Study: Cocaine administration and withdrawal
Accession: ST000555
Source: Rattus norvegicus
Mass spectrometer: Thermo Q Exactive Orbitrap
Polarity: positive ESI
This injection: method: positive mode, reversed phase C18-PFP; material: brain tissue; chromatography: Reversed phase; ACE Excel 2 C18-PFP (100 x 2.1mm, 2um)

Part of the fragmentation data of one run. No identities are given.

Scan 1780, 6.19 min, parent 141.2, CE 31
strong (>30%): 109.1 84.1
medium (5-30%): 141.2 127.0 97.0 85.2
weak (<5%): 123.1 58.2

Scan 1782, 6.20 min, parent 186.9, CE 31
strong (>30%): 169.0 168.1 155.1 129.0
medium (5-30%): 170.0 159.1 158.1 154.0 151.1 143.0 142.1 141.1 140.1 127.1 126.1 123.2 111.2 99.1

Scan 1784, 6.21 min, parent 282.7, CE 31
strong (>30%): 265.2 251.1 153.1
medium (5-30%): 267.1 266.1 264.3 255.0 254.0 253.1 250.0 247.4 246.8 239.1 238.0 237.1 235.9 181.1 152.3

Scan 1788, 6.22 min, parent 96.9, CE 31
strong (>30%): 79.0 69.1 55.1
medium (5-30%): 97.3 82.2

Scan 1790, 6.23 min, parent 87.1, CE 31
strong (>30%): 69.1 55.1
medium (5-30%): 57.2

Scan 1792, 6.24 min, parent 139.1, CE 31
strong (>30%): 121.1 107.1
medium (5-30%): 139.0 125.1

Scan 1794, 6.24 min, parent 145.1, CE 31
strong (>30%): 127.0 85.1
medium (5-30%): 103.1 86.2
weak (<5%): 101.1 99.1

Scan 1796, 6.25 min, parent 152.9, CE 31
strong (>30%): 121.0
medium (5-30%): 139.1 135.0

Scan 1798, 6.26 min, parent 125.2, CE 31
strong (>30%): 107.0
medium (5-30%): 125.0 93.1

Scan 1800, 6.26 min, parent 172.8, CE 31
strong (>30%): 141.1
medium (5-30%): 140.1

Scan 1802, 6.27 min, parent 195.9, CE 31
strong (>30%): 163.9
medium (5-30%): 178.0 154.2
weak (<5%): 177.0 167.2 151.2 137.2

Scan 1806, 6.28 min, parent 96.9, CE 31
strong (>30%): 97.1 79.2 69.0 55.1
medium (5-30%): 56.3
